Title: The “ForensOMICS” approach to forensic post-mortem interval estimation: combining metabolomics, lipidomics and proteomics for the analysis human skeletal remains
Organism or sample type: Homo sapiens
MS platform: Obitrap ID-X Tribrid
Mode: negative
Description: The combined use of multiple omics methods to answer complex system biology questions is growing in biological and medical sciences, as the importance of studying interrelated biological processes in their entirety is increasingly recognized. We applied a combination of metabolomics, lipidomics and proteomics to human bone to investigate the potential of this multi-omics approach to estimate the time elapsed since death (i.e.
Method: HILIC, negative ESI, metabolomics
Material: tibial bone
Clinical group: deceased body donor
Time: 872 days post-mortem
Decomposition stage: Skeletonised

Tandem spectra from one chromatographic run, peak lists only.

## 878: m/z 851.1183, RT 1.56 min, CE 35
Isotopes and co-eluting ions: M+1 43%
**Vs [over 60%]** 112.9849
**S [25 to 60%]** 102.8587, 109.1077, 146.8383, 169.8407, 390.4395

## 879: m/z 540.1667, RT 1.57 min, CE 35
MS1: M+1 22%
**Vs [over 60%]** 477.1717
**M [5 to 25%]** 88.0999, 277.0610, 296.0424, 508.2868

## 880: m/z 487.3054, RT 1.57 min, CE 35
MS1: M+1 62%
**Vs [over 60%]** 112.9850
**M [5 to 25%]** 68.9953, 174.9340, 246.1505, 257.8100, 290.2398, 320.1030, 411.7611, 449.8468, 458.7593

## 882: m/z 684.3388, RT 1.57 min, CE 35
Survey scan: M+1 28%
**Vs [over 60%]** 112.9849
**M [5 to 25%]** 93.0323, 255.2925, 359.6897, 428.3445, 588.3822

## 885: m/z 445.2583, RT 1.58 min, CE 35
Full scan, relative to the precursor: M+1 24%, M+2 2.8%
**Vs [over 60%]** 112.9850
**S [25 to 60%]** 68.9952
**W [up to 5%]** 96.8987, 113.9883, 114.9894, 138.8999, 162.0355, 184.0830, 230.8419, 322.6957

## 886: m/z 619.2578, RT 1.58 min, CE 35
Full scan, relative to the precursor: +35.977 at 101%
**Vs [over 60%]** 103.0395
**S [25 to 60%]** 81.9949, 104.1153, 150.1299, 180.9866, 317.9557, 348.7062, 356.0475, 596.6438

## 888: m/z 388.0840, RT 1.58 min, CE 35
**Vs [over 60%]** 112.9850
**S [25 to 60%]** 68.9953
**M [5 to 25%]** 62.0262, 101.1380, 152.8059, 162.8252, 289.7229, 300.8826, 325.1980, 364.3502

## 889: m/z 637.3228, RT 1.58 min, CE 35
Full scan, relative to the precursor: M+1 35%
**Vs [over 60%]** 112.9849
**S [25 to 60%]** 214.0096, 237.9099

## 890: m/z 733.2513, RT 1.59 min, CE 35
**Vs [over 60%]** 112.9851
**S [25 to 60%]** 108.8684, 214.1353, 250.9632, 284.8672, 293.3444, 536.9778, 680.0205, 702.4328

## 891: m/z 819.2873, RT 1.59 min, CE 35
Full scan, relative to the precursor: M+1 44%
**Vs [over 60%]** 112.9849
**S [25 to 60%]** 169.8985, 229.2268, 537.8632, 597.3156, 662.9276

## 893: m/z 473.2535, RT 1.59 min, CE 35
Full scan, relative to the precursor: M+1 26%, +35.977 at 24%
**Vs [over 60%]** 112.9849
**S [25 to 60%]** 68.9952
**M [5 to 25%]** 181.2088, 371.8713, 399.3934
**W [up to 5%]** 75.0470, 157.9785

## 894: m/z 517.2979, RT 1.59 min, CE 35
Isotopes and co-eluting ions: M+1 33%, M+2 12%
**Vs [over 60%]** 112.9850, 173.4096
**M [5 to 25%]** 72.5080, 90.8180, 108.8154, 128.2584, 128.6649, 191.0653

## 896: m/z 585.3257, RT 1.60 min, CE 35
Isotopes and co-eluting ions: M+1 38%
**Vs [over 60%]** 585.3282
**S [25 to 60%]** 112.9849, 124.9272, 125.0961, 187.0962, 192.9447, 326.8114, 419.5007, 520.5133, 561.4001

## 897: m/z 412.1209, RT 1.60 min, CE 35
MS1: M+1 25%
**Vs [over 60%]** 112.9850
**S [25 to 60%]** 68.9952, 168.9885, 368.9748
**M [5 to 25%]** 118.9920, 137.8280, 218.9850, 333.1478, 358.3565, 409.1594

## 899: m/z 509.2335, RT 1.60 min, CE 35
**Vs [over 60%]** 112.9850, 248.8074
**S [25 to 60%]** 112.0562, 136.1020, 136.8337, 150.8413, 281.2226, 345.9622, 379.3056, 440.8612

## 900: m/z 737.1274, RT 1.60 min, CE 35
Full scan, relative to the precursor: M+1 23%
**Vs [over 60%]** 257.0442
**S [25 to 60%]** 137.0237, 377.0642, 497.0859
**M [5 to 25%]** 121.1217, 135.0190, 372.9249, 493.1288, 524.2372, 567.4038

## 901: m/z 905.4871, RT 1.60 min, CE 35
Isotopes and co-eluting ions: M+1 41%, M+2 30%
**Vs [over 60%]** 869.5101
**S [25 to 60%]** 608.3746
**M [5 to 25%]** 264.8496, 323.2157, 509.9249, 564.5969, 565.7435, 643.9185
**W [up to 5%]** 132.9738, 216.9577

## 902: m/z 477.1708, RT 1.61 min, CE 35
**Vs [over 60%]** 318.9781
**S [25 to 60%]** 112.9849, 168.9885, 477.1706
**M [5 to 25%]** 68.9953, 184.2012, 191.2306, 250.2205, 362.9672, 429.0242

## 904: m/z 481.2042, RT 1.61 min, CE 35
**Vs [over 60%]** 112.9849
**M [5 to 25%]** 193.2476, 351.0438, 365.8290

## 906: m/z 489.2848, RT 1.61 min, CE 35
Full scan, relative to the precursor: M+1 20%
**Vs [over 60%]** 112.9850
**S [25 to 60%]** 68.9952
**W [up to 5%]** 74.0579, 181.9703, 201.8407, 408.1172, 429.0773, 489.2776

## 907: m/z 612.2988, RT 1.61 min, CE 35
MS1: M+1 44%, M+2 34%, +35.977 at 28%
**Vs [over 60%]** 112.9848
**M [5 to 25%]** 119.9088, 151.1464, 258.0147, 268.9817, 274.0597

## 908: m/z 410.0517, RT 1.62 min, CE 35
**Vs [over 60%]** 212.9763, 278.0444, 296.0547
**S [25 to 60%]** 213.9799
**M [5 to 25%]** 100.1233, 112.9850, 140.9921, 163.0387, 204.1593, 353.9236

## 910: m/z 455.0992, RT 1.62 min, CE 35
**Vs [over 60%]** 112.9850
**S [25 to 60%]** 68.9951
**M [5 to 25%]** 141.9864, 295.2835, 323.0572, 391.2310, 400.8775, 409.2424, 416.2890

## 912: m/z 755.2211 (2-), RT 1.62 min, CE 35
**Vs [over 60%]** 173.4055
**S [25 to 60%]** 755.2223
**M [5 to 25%]** 327.2747, 368.9740, 422.8526, 485.4224, 525.1023, 592.0583, 671.4459, 686.1168

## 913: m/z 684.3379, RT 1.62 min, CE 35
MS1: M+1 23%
**Vs [over 60%]** 112.9848
**M [5 to 25%]** 98.9852, 112.1308, 123.0073, 194.1897, 256.0964, 405.8979, 591.7762, 661.5117

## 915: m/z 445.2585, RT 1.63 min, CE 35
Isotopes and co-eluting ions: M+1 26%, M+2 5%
**Vs [over 60%]** 112.9850
**S [25 to 60%]** 68.9952
**M [5 to 25%]** 380.9751

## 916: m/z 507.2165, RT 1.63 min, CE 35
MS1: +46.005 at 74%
**Vs [over 60%]** 112.9849
**S [25 to 60%]** 113.0348, 123.9148, 192.1941, 370.9915, 437.2136, 496.4442

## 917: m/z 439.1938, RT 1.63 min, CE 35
**Vs [over 60%]** 112.9849
**M [5 to 25%]** 68.9953, 86.0568, 96.9596, 208.8488, 225.2094, 270.8306, 389.7787

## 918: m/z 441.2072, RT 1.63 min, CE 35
**Vs [over 60%]** 112.9850
**S [25 to 60%]** 68.9952
**M [5 to 25%]** 139.9144, 207.8987, 316.9819, 336.9872, 362.4120, 396.9699

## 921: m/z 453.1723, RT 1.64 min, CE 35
**Vs [over 60%]** 112.9849
**M [5 to 25%]** 95.0963, 168.9669, 318.0439, 328.9819

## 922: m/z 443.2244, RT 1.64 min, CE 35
**Vs [over 60%]** 112.9850
**S [25 to 60%]** 68.9953
**M [5 to 25%]** 84.9575, 269.8373

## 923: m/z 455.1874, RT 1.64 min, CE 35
**Vs [over 60%]** 112.9849
**M [5 to 25%]** 68.9953, 84.0615, 195.9408, 271.0358, 272.1464, 302.9615, 374.2089, 391.2313, 409.2441

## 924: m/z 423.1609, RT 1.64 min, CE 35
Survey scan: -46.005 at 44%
**Vs [over 60%]** 112.9849
**S [25 to 60%]** 68.9952, 226.9741
**M [5 to 25%]** 77.9735, 138.9949, 161.9241, 162.1136, 163.0391, 182.9848, 377.2311

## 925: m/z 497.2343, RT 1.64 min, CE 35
**Vs [over 60%]** 112.9849
**M [5 to 25%]** 161.0383, 250.0702, 383.2012

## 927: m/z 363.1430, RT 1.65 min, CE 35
**Vs [over 60%]** 168.9887, 318.9783
**S [25 to 60%]** 118.9921
**W [up to 5%]** 297.1557, 327.1657, 327.2161

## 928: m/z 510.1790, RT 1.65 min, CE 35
**Vs [over 60%]** 112.9849
**M [5 to 25%]** 75.9942, 161.9382, 265.7127, 266.0910, 284.9575, 306.7921, 442.8741, 464.2249

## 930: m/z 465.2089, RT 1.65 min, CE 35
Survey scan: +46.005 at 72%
**Vs [over 60%]** 112.9849
**M [5 to 25%]** 68.9953, 75.8936, 105.9439, 197.9040, 207.1832, 402.6522, 419.2057, 427.2292, 447.3091

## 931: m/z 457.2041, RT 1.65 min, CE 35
**Vs [over 60%]** 112.9849
**S [25 to 60%]** 68.9952
**M [5 to 25%]** 149.0379, 160.1143, 326.2583, 421.2177

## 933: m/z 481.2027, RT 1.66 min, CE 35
**Vs [over 60%]** 112.9850
**S [25 to 60%]** 115.9198, 187.0971, 293.2105, 311.2214
**M [5 to 25%]** 93.0372, 221.9018

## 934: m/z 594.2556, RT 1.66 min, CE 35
**Vs [over 60%]** 262.0497, 313.1068
**S [25 to 60%]** 121.0286, 227.0710
**M [5 to 25%]** 79.9943, 255.0650, 452.9154, 518.2451, 548.2822, 582.3826

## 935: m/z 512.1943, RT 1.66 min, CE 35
**Vs [over 60%]** 112.9849
**S [25 to 60%]** 75.9254, 162.9055, 181.1880, 205.9894, 235.1353, 476.1287

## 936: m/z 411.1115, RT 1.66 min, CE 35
**Vs [over 60%]** 112.9849
**S [25 to 60%]** 68.9953
**M [5 to 25%]** 128.8879, 184.2172, 206.8155, 230.9385, 300.1248, 357.0457

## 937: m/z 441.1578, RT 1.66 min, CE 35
**Vs [over 60%]** 112.9849
**M [5 to 25%]** 68.9952, 130.8718, 166.8421, 202.1795, 395.9659, 403.0950, 405.0920

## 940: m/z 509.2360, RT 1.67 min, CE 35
**Vs [over 60%]** 368.9742, 418.9715, 463.3027
**S [25 to 60%]** 148.8492, 168.9881, 261.2664, 356.1614, 397.4424, 463.2309, 491.3333

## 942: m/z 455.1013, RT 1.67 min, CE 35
**Vs [over 60%]** 112.9849
**S [25 to 60%]** 391.2334, 409.2431
**M [5 to 25%]** 112.9143, 197.0618, 280.1996

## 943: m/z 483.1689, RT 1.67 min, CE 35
**Vs [over 60%]** 100.9331, 112.9853, 116.9041, 125.0964, 139.8907, 173.0822, 227.1729, 313.2367, 364.2412
**S [25 to 60%]** 127.0601

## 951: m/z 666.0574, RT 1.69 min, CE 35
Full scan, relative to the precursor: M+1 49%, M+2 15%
**Vs [over 60%]** 666.0576
**W [up to 5%]** 184.0393, 221.0595, 249.0544, 358.9986, 515.0435, 543.0385, 620.0645, 636.0594, 652.0549

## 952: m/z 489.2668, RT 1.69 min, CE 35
**Vs [over 60%]** 152.0345
**S [25 to 60%]** 153.0379
**M [5 to 25%]** 108.0449, 109.0481, 112.9849, 192.0657, 193.0694, 322.1262, 336.1418, 443.2783

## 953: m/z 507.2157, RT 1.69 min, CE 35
**Vs [over 60%]** 318.9789, 392.9757
**S [25 to 60%]** 100.9333, 365.3666, 393.1961, 461.2896, 465.3200, 489.3212

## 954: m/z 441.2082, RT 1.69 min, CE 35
**Vs [over 60%]** 112.9850
**S [25 to 60%]** 78.9365, 88.8760, 316.8501, 347.1988, 359.2686

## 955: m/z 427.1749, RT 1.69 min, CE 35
**Vs [over 60%]** 112.9851, 381.2121
**S [25 to 60%]** 94.0701, 181.0857, 199.1853, 309.0222

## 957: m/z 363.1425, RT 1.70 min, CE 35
**Vs [over 60%]** 168.9885, 318.9782
**S [25 to 60%]** 118.9918
**M [5 to 25%]** 61.9878, 297.1558, 327.1668
**W [up to 5%]** 73.0768, 112.9427, 132.9041, 299.1702

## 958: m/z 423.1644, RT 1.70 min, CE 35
**Vs [over 60%]** 112.9848, 377.2311
**S [25 to 60%]** 71.0475, 138.9948, 167.9857, 189.8278, 296.1509, 296.2244, 297.1635

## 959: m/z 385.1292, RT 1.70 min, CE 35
**Vs [over 60%]** 161.0754, 339.1644
**S [25 to 60%]** 84.8734, 210.1370, 225.1502, 311.1718

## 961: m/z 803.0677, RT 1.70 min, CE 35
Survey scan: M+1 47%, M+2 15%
**Vs [over 60%]** 803.0678
**M [5 to 25%]** 756.0688
**W [up to 5%]** 131.8416, 179.8605, 196.0097, 236.9342, 674.8157, 699.0857, 719.7061, 757.0744

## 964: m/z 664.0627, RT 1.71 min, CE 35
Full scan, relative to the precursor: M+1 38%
**Vs [over 60%]** 664.0631
**W [up to 5%]** 179.0094, 184.0393, 256.8195, 357.0037, 487.0323, 513.0492, 618.0715, 634.0648, 650.0620

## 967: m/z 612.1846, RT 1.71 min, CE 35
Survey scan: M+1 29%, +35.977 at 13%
**Vs [over 60%]** 149.0236, 262.0496
**S [25 to 60%]** 280.0602, 412.0807, 430.0912, 612.1859
**M [5 to 25%]** 121.0288, 146.0239, 298.0706, 302.2127

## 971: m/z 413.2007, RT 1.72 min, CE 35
**Vs [over 60%]** 168.9885, 368.9751
**M [5 to 25%]** 118.9920, 218.9851
**W [up to 5%]** 65.0266, 358.6748

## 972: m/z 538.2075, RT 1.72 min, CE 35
**Vs [over 60%]** 280.0598, 297.1512
**S [25 to 60%]** 236.1045, 250.7346, 366.3495, 380.2358, 538.2065

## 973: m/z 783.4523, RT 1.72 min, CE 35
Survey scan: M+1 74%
**Vs [over 60%]** 783.4531
**M [5 to 25%]** 204.1018, 385.2481
**W [up to 5%]** 101.0749, 153.1324, 238.2325, 265.1544, 332.9521, 358.1873, 538.6520

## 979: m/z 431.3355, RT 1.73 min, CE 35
**Vs [over 60%]** 431.3361
**W [up to 5%]** 177.8904, 199.8367, 330.2173, 385.1885, 413.3260, 429.3196

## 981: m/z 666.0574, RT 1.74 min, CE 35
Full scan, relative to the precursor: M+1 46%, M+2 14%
**Vs [over 60%]** 666.0574
**W [up to 5%]** 184.0393, 249.0542, 358.9986, 486.0296, 515.0435, 543.0378, 620.0643, 636.0593, 652.0553

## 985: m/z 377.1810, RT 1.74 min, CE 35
**Vs [over 60%]** 377.1816
**S [25 to 60%]** 96.9419, 148.0397, 331.1886
**M [5 to 25%]** 69.9728, 239.2535, 274.8777, 279.2316, 352.2474, 360.7849

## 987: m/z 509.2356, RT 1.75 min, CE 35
**Vs [over 60%]** 96.9596, 265.1452, 297.1528, 311.1667
**S [25 to 60%]** 79.0778, 137.0233, 157.9042, 280.0602, 313.2361, 399.4911

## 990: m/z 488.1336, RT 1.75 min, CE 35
**Vs [over 60%]** 152.0345
**M [5 to 25%]** 108.0449, 192.0656, 262.0497, 280.0603, 321.1231, 428.0761
**W [up to 5%]** 174.0552, 252.0656, 335.1389

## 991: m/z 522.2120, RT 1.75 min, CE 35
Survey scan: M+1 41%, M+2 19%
**Vs [over 60%]** 280.0603
**S [25 to 60%]** 262.0498, 340.1178
**M [5 to 25%]** 112.9849, 146.0239, 265.1466, 297.1523, 311.1671
**W [up to 5%]** 149.0237, 372.1802

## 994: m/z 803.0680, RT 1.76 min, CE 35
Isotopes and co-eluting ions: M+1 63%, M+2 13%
**Vs [over 60%]** 803.0672
**M [5 to 25%]** 756.0683
**W [up to 5%]** 280.0599, 294.8822, 311.1657, 340.1173, 398.4513, 448.3319, 462.1485, 616.6853

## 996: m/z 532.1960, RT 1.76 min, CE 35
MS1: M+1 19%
**Vs [over 60%]** 280.0603
**S [25 to 60%]** 262.0499, 412.0809
**M [5 to 25%]** 148.0394, 252.0654, 278.0446, 311.1667, 340.1174, 394.0705, 472.1386

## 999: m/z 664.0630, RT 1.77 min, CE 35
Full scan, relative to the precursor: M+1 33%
**Vs [over 60%]** 664.0632
**W [up to 5%]** 184.0395, 197.1649, 221.0594, 277.1825, 297.1507, 311.1667, 618.0712, 634.0639, 650.0558

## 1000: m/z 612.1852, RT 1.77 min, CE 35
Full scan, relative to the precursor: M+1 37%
**Vs [over 60%]** 262.0498
**S [25 to 60%]** 149.0237, 280.0605, 311.1673, 412.0810, 430.0913, 612.1854
**M [5 to 25%]** 121.0289, 297.1515, 312.1707

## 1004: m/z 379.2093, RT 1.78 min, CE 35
**Vs [over 60%]** 311.1672
**M [5 to 25%]** 174.9550, 183.0109
**W [up to 5%]** 146.9605, 242.9423, 311.2214, 333.2045

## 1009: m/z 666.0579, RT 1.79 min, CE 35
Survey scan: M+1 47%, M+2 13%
**Vs [over 60%]** 666.0576
**W [up to 5%]** 184.0393, 249.0542, 325.1826, 358.9986, 515.0434, 543.0382, 620.0645, 636.0596, 652.0550

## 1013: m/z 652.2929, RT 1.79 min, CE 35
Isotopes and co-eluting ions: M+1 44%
**Vs [over 60%]** 311.1671
**M [5 to 25%]** 262.0497, 340.1176
**W [up to 5%]** 183.0111, 280.0606, 312.1707

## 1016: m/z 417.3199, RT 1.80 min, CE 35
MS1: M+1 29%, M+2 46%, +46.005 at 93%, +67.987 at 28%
**Vs [over 60%]** 417.3203
**M [5 to 25%]** 112.9850, 311.1681, 399.0623
**W [up to 5%]** 183.1391, 229.1431, 240.7774, 265.1464, 380.1699, 415.3065

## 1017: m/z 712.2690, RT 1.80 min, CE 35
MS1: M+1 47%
**Vs [over 60%]** 311.1693
**M [5 to 25%]** 280.0627, 309.1740, 400.0973
**W [up to 5%]** 183.0124, 262.0511, 297.1524, 312.1719, 325.1843, 340.1195

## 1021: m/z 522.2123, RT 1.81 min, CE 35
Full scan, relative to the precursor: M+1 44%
**Vs [over 60%]** 280.0602
**S [25 to 60%]** 340.1176
**M [5 to 25%]** 112.9848, 146.0239, 262.0498, 265.1461, 277.1823, 311.1674, 522.2139
**W [up to 5%]** 462.1548

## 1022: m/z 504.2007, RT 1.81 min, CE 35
**Vs [over 60%]** 280.0602, 444.1436, 504.2019
**S [25 to 60%]** 148.0397, 262.0498, 311.1671
**M [5 to 25%]** 112.9852, 277.1824, 278.0451, 340.1194

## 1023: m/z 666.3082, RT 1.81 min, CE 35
**Vs [over 60%]** 325.1827, 620.0641
**S [25 to 60%]** 184.0394, 249.0545, 358.9986, 515.0433, 636.0591
**M [5 to 25%]** 221.0597, 543.0385, 652.0544

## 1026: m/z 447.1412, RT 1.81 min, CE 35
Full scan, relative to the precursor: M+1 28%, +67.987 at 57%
**Vs [over 60%]** 311.1671
**M [5 to 25%]** 174.9550, 263.0530, 379.1544, 401.0977
**W [up to 5%]** 149.0233, 225.0063, 242.9421, 262.0494, 401.1566

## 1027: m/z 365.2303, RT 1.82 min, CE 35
**Vs [over 60%]** 297.1515
**M [5 to 25%]** 183.0111
**W [up to 5%]** 297.2421

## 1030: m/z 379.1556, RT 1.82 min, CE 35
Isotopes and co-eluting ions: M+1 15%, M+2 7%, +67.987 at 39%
**Vs [over 60%]** 312.1704
**M [5 to 25%]** 183.0113, 311.1673
**W [up to 5%]** 64.9710, 174.9548, 184.0146

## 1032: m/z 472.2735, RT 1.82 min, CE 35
**Vs [over 60%]** 262.0498, 426.3050
**S [25 to 60%]** 112.9848, 278.0450, 280.0600, 311.1664, 323.8664, 412.0820, 426.1373, 426.2713

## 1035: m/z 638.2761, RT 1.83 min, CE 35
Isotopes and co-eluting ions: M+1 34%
**Vs [over 60%]** 297.1515
**S [25 to 60%]** 325.1827
**M [5 to 25%]** 262.0497, 280.0604, 311.1673, 326.1854, 340.1170
**W [up to 5%]** 277.1823, 298.1542, 322.1055

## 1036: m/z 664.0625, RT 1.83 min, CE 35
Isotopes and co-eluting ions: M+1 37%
**Vs [over 60%]** 664.0632
**M [5 to 25%]** 311.1672, 325.1826
**W [up to 5%]** 262.0494, 277.1835, 297.1505, 321.1895, 340.1172, 618.0646, 635.9556

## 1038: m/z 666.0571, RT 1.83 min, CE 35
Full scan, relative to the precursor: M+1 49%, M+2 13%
**Vs [over 60%]** 666.0576
**W [up to 5%]** 184.0393, 221.0595, 325.1826, 358.9985, 515.0435, 543.0384, 620.0645, 636.0600, 652.0546

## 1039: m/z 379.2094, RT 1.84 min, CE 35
**Vs [over 60%]** 311.1671
**M [5 to 25%]** 174.9552, 183.0110
**W [up to 5%]** 146.9603

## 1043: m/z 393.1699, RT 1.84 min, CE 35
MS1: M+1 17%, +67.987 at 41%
**Vs [over 60%]** 325.1826
**M [5 to 25%]** 183.0110

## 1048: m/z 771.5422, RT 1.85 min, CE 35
**Vs [over 60%]** 325.1825
**S [25 to 60%]** 262.0497, 311.1672
**M [5 to 25%]** 263.0525, 277.1813, 280.0610, 320.1483, 340.1175, 371.7986, 399.9280

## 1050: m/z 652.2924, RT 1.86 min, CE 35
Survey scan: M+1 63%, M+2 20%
**Vs [over 60%]** 311.1673
**M [5 to 25%]** 262.0495, 312.1704, 325.1823, 340.1176
**W [up to 5%]** 183.0109, 277.1824, 280.0601, 311.1879, 322.1070

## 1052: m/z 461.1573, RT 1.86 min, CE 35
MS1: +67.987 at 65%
**Vs [over 60%]** 325.1827
**M [5 to 25%]** 393.1702
**W [up to 5%]** 149.0233, 183.0115, 262.0493, 280.0594, 311.1685, 415.0365

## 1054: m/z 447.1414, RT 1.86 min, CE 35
**Vs [over 60%]** 311.1672
**M [5 to 25%]** 174.9551, 225.0061, 262.0498, 263.0530, 379.1542, 401.0974
**W [up to 5%]** 242.9418, 311.1879, 401.1566

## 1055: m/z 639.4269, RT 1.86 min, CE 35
**Vs [over 60%]** 325.1825, 593.3904
**S [25 to 60%]** 262.0500, 280.0602, 297.1518, 298.1552, 311.1670, 639.4323
**M [5 to 25%]** 326.1869, 340.1176

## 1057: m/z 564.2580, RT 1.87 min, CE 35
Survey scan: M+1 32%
**Vs [over 60%]** 504.2018
**S [25 to 60%]** 280.0603
**M [5 to 25%]** 262.0499, 265.0495, 290.0447, 291.1977, 311.1675, 346.0703, 444.1442, 564.2626

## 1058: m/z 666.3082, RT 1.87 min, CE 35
**Vs [over 60%]** 325.1830
**S [25 to 60%]** 620.0646
**M [5 to 25%]** 184.0397, 262.0500, 265.1474, 358.9991, 543.0376, 636.0600
**W [up to 5%]** 221.0594, 515.0441

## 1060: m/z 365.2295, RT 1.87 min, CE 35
**Vs [over 60%]** 297.1516
**M [5 to 25%]** 183.0115, 297.2422, 319.2262
**W [up to 5%]** 66.9669, 106.8502, 112.9850, 196.8868, 256.8477, 365.2297

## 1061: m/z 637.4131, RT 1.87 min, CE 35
**Vs [over 60%]** 325.1825
**S [25 to 60%]** 297.1518, 311.1673
**M [5 to 25%]** 112.9850, 262.0505, 277.1834, 291.1987, 340.1186, 541.7407, 637.4119

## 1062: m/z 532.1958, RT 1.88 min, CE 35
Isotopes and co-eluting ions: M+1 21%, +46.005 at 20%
**Vs [over 60%]** 280.0602
**S [25 to 60%]** 262.0496, 412.0807
**M [5 to 25%]** 158.9748, 252.0652, 278.0446, 312.1702, 340.1175, 394.0701, 472.1383

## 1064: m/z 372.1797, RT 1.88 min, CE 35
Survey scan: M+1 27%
**Vs [over 60%]** 372.1801
**M [5 to 25%]** 108.1369, 148.0395, 172.0365, 214.0502, 225.0425, 227.0120, 242.0441, 294.1110, 312.1228

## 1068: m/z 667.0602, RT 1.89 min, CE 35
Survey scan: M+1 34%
**Vs [over 60%]** 667.0599
**M [5 to 25%]** 311.1672, 325.1826, 326.1857
**W [up to 5%]** 174.9551, 184.0391, 262.0497, 379.1548, 621.0672, 621.4174

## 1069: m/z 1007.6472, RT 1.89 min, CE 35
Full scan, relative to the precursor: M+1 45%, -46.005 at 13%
**Vs [over 60%]** 961.6411
**M [5 to 25%]** 311.1667, 325.1826, 794.5469
**W [up to 5%]** 348.9474, 429.7907, 500.1118, 752.5015, 815.5206, 943.6235

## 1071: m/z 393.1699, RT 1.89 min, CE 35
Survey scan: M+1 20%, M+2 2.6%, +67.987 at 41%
**Vs [over 60%]** 325.1827
**M [5 to 25%]** 183.0110

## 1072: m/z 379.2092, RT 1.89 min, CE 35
**Vs [over 60%]** 311.1671
**M [5 to 25%]** 174.9551, 183.0111
**W [up to 5%]** 146.9604, 184.0191, 242.9422, 311.1461

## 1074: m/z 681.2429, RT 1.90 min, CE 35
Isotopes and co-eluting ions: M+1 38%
**Vs [over 60%]** 262.0493, 340.1171
**S [25 to 60%]** 322.1065
**M [5 to 25%]** 280.0600, 325.1823, 393.1696
**W [up to 5%]** 277.1829, 311.1673, 339.1972, 635.4365

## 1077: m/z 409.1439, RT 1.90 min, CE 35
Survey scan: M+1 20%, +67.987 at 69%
**Vs [over 60%]** 325.1827
**M [5 to 25%]** 183.0114
**W [up to 5%]** 96.9594, 132.9739, 196.2343, 270.1411, 311.3336, 363.2533, 373.8663

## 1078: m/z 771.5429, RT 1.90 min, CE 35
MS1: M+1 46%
**Vs [over 60%]** 325.1824
**M [5 to 25%]** 311.1667, 735.4870
**W [up to 5%]** 262.0490, 283.7339, 291.1982, 305.2132, 423.8234, 608.4244, 642.0687

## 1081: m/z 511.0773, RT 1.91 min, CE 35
**Vs [over 60%]** 225.0066
**S [25 to 60%]** 326.1858, 333.0717, 465.1680
**M [5 to 25%]** 79.9568, 223.0273, 291.1989, 325.1826, 357.0128, 373.0436

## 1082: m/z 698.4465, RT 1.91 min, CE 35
**Vs [over 60%]** 325.1850
**S [25 to 60%]** 400.0970, 608.4177, 652.4779
**M [5 to 25%]** 280.0621, 297.1533, 326.1867, 402.0921, 449.1687, 635.2883

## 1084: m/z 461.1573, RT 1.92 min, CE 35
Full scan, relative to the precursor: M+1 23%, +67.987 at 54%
**Vs [over 60%]** 325.1827
**M [5 to 25%]** 393.1701
**W [up to 5%]** 325.1600

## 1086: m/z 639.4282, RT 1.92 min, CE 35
**Vs [over 60%]** 325.1829
**S [25 to 60%]** 593.3915, 639.4302
**M [5 to 25%]** 85.9124, 263.2114, 293.2108, 311.1670, 339.1984, 342.1862, 624.1674

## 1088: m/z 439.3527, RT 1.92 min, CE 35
**Vs [over 60%]** 74.0316, 138.0990, 154.8177, 264.9797, 355.1403

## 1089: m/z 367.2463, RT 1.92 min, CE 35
**Vs [over 60%]** 81.0671, 135.8270, 156.8071, 159.8098, 321.2423

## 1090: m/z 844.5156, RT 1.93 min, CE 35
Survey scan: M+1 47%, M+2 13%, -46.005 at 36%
**Vs [over 60%]** 798.5109
**W [up to 5%]** 207.1494, 295.2127, 325.1827, 539.3893, 555.3851, 573.3755

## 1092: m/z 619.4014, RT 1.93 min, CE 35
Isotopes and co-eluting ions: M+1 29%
**Vs [over 60%]** 325.1829, 619.4027
**M [5 to 25%]** 89.0824, 159.9502, 305.2132, 391.2452, 475.4697, 482.2898, 567.3981, 601.3887

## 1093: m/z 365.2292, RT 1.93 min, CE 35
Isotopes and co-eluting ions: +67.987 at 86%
**Vs [over 60%]** 297.2421
**S [25 to 60%]** 319.2269, 365.2293
**M [5 to 25%]** 146.0819, 279.2323, 297.1511, 318.2696

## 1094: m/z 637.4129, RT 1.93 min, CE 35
**Vs [over 60%]** 305.2141
**S [25 to 60%]** 325.1828
**M [5 to 25%]** 129.0553, 245.3091, 291.1972, 311.1674, 339.1986, 417.2259, 485.2889, 552.6711

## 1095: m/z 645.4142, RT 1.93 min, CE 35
**Vs [over 60%]** 325.1831, 645.4153
**S [25 to 60%]** 158.9748, 305.2150, 339.1997, 590.4043
**M [5 to 25%]** 184.2361, 548.0744, 589.9020

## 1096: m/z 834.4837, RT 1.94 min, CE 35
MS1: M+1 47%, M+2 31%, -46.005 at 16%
**Vs [over 60%]** 798.5104
**M [5 to 25%]** 758.4585, 834.4855
**W [up to 5%]** 242.1859, 325.1829, 539.3890, 589.3663, 740.4493, 744.4437, 788.4669

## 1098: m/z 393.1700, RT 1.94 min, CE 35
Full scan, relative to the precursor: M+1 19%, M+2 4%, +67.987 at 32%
**Vs [over 60%]** 325.1826
**M [5 to 25%]** 183.0110
